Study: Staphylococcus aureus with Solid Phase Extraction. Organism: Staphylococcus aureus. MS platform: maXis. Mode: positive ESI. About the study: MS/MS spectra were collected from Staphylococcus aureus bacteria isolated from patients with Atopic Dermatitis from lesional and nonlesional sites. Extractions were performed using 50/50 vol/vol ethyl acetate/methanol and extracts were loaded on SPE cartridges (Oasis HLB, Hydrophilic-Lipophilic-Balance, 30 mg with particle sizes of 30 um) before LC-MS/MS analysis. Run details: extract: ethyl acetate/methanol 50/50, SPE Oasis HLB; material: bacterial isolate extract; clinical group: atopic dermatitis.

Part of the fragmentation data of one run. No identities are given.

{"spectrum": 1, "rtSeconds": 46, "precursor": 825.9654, "peakList": [[191.9616, 5], [224.9941, 4], [229.9218, 4], [262.8826, 4], [263.9057, 8], [305.9159, 4], [335.9874, 6], [360.8866, 4], [379.9306, 5], [431.9482, 5], [451.9006, 4], [469.9180, 11], [536.5071, 4], [581.9274, 4], [622.0466, 4], [693.9503, 6], [823.4753, 4], [825.9662, 100]]}

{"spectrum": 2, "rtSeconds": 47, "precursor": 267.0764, "peakList": [[203.0766, 37], [267.0777, 100]]}

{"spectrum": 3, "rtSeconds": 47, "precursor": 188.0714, "peakList": [[105.9333, 12], [141.9473, 16], [144.0774, 5], [145.9357, 5], [181.9494, 9], [188.0735, 100]]}

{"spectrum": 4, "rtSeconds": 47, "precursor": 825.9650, "peakList": [[209.9376, 7], [245.8906, 13], [248.8920, 8], [248.9158, 8], [250.9100, 7], [265.9052, 9], [282.9806, 7], [321.9319, 8], [447.9354, 11], [449.9049, 8], [543.9257, 7], [581.8667, 9], [581.9426, 11], [622.0191, 10], [693.9332, 14], [711.9475, 11], [766.8173, 7], [825.9687, 100]]}

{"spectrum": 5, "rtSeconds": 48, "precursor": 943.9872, "peakList": [[433.4852, 7], [545.9511, 4], [623.6733, 7], [646.9556, 5], [707.0029, 4], [715.2237, 3], [845.8146, 3], [921.7627, 4], [925.4127, 2], [943.9913, 100]]}

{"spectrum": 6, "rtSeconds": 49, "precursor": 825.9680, "peakList": [[191.0375, 7], [245.8806, 5], [246.9242, 7], [263.9011, 17], [335.9073, 5], [338.9160, 7], [339.8981, 9], [353.9518, 6], [395.9380, 6], [403.9339, 5], [449.9184, 7], [469.9465, 7], [561.9431, 5], [579.9337, 8], [622.0269, 16], [693.9517, 14], [712.9547, 8], [825.9661, 100]]}

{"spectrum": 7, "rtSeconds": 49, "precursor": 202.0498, "peakList": [[133.9800, 7], [155.1164, 9], [156.0985, 11], [173.1273, 14], [177.9776, 8], [183.0981, 8], [184.9689, 13], [202.0484, 100]]}

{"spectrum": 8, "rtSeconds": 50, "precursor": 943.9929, "peakList": [[192.7965, 2], [320.0683, 6], [322.9598, 3], [377.8876, 6], [444.0502, 3], [466.7408, 5], [490.8546, 6], [600.2065, 2], [771.1515, 5], [779.4926, 8], [789.9822, 3], [790.9838, 4], [791.0425, 5], [815.3060, 4], [922.9621, 2], [930.7118, 3], [940.9865, 9], [943.9963, 100]]}

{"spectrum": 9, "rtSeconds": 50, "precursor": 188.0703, "peakList": [[117.0686, 20], [146.0625, 13], [181.9480, 16], [188.0728, 100]]}

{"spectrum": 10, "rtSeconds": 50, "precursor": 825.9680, "peakList": [[218.9711, 4], [227.9271, 4], [228.8919, 6], [245.8858, 6], [309.9677, 4], [337.9055, 5], [338.9076, 5], [357.9282, 4], [429.9048, 4], [436.8688, 5], [449.9075, 6], [451.9178, 7], [465.9362, 4], [467.9335, 5], [622.0241, 7], [693.9120, 6], [693.9501, 9], [825.9684, 100]]}

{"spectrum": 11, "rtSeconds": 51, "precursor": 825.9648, "peakList": [[175.9896, 11], [226.9176, 6], [228.8867, 8], [245.8915, 14], [257.9680, 6], [259.9227, 6], [263.9134, 6], [266.8812, 6], [335.8951, 6], [358.8959, 7], [377.8936, 5], [469.9271, 8], [572.9301, 6], [581.8212, 8], [581.9401, 11], [622.0508, 11], [693.9393, 8], [825.9669, 100]]}

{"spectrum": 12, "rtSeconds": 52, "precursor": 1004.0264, "peakList": [[83.0225, 12], [375.8774, 8], [472.9707, 5], [645.9911, 5], [647.4656, 6], [789.9834, 6], [943.8395, 5], [943.9863, 100], [944.9033, 5], [944.9980, 38]]}

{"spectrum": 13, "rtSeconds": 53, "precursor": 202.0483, "peakList": [[158.1410, 11], [178.9880, 4], [179.9635, 11], [180.0146, 7], [184.1264, 7], [184.9694, 10], [185.0018, 10], [202.0490, 100]]}

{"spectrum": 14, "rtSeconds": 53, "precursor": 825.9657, "peakList": [[245.8916, 9], [247.8971, 6], [263.9024, 9], [265.8960, 9], [266.8768, 6], [299.9267, 5], [321.9141, 5], [354.9635, 5], [358.9056, 7], [445.9432, 7], [562.9282, 6], [581.9438, 13], [622.0432, 7], [693.9477, 17], [807.9515, 6], [822.0322, 6], [823.0195, 6], [825.9664, 100]]}

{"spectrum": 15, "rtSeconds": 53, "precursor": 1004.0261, "peakList": [[80.9466, 12], [249.0574, 8], [252.0006, 6], [845.8641, 6], [888.8849, 6], [901.9840, 8], [943.9918, 100], [944.2217, 10], [945.0076, 32], [945.9861, 5], [973.1072, 6]]}

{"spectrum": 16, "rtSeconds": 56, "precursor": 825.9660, "peakList": [[205.0987, 5], [212.9121, 5], [243.8989, 6], [264.8806, 5], [265.8936, 8], [337.8971, 8], [416.8809, 5], [427.8831, 4], [469.9352, 9], [526.2320, 5], [581.9341, 8], [583.9194, 5], [622.0416, 7], [675.9672, 6], [689.9799, 4], [693.9268, 14], [695.9462, 6], [825.9678, 100]]}

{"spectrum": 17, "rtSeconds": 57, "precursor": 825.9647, "peakList": [[183.9055, 5], [227.9259, 5], [245.8868, 7], [263.9056, 14], [317.9370, 6], [337.8918, 7], [355.9018, 6], [360.8833, 5], [376.9669, 5], [411.9337, 7], [449.9369, 5], [458.9497, 5], [581.8886, 5], [581.9503, 5], [622.0294, 10], [693.9385, 12], [695.9534, 5], [825.9615, 100]]}

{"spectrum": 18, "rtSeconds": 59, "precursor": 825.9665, "peakList": [[226.9321, 5], [245.8997, 5], [249.9262, 3], [250.8795, 4], [317.9028, 4], [320.8771, 3], [335.9144, 4], [337.9104, 5], [353.9248, 3], [467.8865, 3], [469.9132, 4], [541.9613, 3], [581.9470, 4], [582.9328, 4], [658.9835, 3], [693.9451, 6], [694.9482, 4], [825.9645, 100]]}

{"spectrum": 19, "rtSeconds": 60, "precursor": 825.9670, "peakList": [[205.1082, 3], [229.9280, 3], [236.9661, 3], [243.8878, 3], [244.8788, 3], [247.8958, 4], [252.9235, 3], [263.9119, 7], [266.8862, 4], [335.9070, 3], [445.9820, 3], [449.9106, 5], [465.9933, 3], [504.9390, 3], [581.9334, 7], [622.0320, 3], [693.9453, 6], [825.9656, 100]]}

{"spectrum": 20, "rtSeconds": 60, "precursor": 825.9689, "peakList": [[224.0269, 5], [245.8927, 11], [263.9101, 4], [266.8823, 9], [299.9176, 4], [317.8970, 4], [321.9305, 5], [391.9518, 5], [457.9690, 4], [579.9338, 6], [581.9001, 6], [583.9304, 5], [687.2402, 4], [693.9555, 4], [695.9335, 8], [769.9746, 5], [822.0170, 7], [825.9620, 100]]}

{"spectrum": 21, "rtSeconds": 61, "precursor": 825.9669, "peakList": [[180.9231, 4], [245.8965, 4], [245.9385, 4], [286.8882, 3], [296.0567, 4], [315.8972, 3], [337.8980, 6], [345.9494, 3], [357.9032, 3], [431.9310, 4], [508.2123, 3], [581.8947, 5], [581.9216, 5], [583.9232, 6], [622.0222, 9], [693.9221, 7], [823.0128, 4], [825.9692, 100]]}

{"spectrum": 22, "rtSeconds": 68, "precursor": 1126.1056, "peakList": [[159.0977, 6], [188.0712, 36], [189.0721, 14], [205.0970, 100], [206.1058, 5], [207.1022, 5], [208.0972, 7], [369.1171, 5], [408.0881, 6], [478.9124, 6], [703.2382, 5], [789.8602, 6], [817.7431, 7], [834.1880, 4], [871.3486, 4], [921.9943, 29], [922.9890, 10], [944.0626, 4]]}

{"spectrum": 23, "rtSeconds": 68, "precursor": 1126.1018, "peakList": [[188.0707, 33], [205.0968, 100], [206.1002, 13], [922.0062, 15]]}

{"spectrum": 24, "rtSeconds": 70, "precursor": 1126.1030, "peakList": [[188.0669, 50], [189.0712, 8], [205.0973, 100], [206.0692, 6], [206.1010, 19], [321.9264, 4], [921.9893, 22]]}

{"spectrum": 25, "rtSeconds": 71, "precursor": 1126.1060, "peakList": [[159.0968, 10], [188.0719, 61], [189.0680, 16], [205.0975, 100], [206.1023, 16], [247.9271, 10], [492.0444, 4], [565.9744, 8], [661.8022, 7], [684.9576, 7], [789.9763, 5], [790.9692, 7], [921.8714, 5], [922.0046, 38], [923.0435, 13], [1081.9918, 6]]}

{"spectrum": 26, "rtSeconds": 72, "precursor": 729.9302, "peakList": [[175.9838, 11], [247.8934, 10], [261.8607, 23], [263.8646, 14], [265.8622, 9], [267.9092, 15], [279.8652, 10], [281.8834, 12], [315.8850, 11], [355.9251, 15], [357.9090, 13], [425.8792, 14], [485.8788, 9], [487.8903, 26], [503.8766, 19], [557.8638, 15], [597.9200, 13], [729.9225, 100]]}

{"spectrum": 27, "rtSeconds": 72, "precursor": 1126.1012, "peakList": [[188.0697, 100], [189.0725, 5], [204.1007, 5], [205.0359, 9], [205.0960, 97], [206.0993, 13], [801.2311, 4], [922.0030, 29], [923.0170, 6], [1089.9569, 4], [1096.8394, 4]]}

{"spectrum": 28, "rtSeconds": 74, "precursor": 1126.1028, "peakList": [[188.0714, 55], [189.0729, 7], [205.0968, 100], [206.0998, 13], [922.0104, 18], [923.0357, 6]]}

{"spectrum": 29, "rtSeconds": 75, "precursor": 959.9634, "peakList": [[331.2296, 26], [338.0737, 12], [396.9630, 13], [414.9363, 13], [424.9621, 17], [433.9485, 15], [467.9086, 12], [602.0317, 10], [622.0093, 10], [651.0507, 9], [714.9612, 16], [843.9626, 10], [861.9212, 15], [903.0110, 8], [941.4601, 10], [941.8818, 8], [957.9943, 76], [959.9735, 100]]}

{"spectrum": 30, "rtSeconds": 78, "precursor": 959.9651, "peakList": [[268.9292, 10], [376.9135, 10], [377.8509, 10], [433.9645, 11], [566.9333, 11], [622.0169, 14], [664.8683, 14], [691.9370, 8], [713.9686, 7], [728.9695, 10], [825.8173, 14], [922.0436, 17], [945.1580, 5], [957.9813, 33], [958.0309, 34], [959.9628, 100]]}
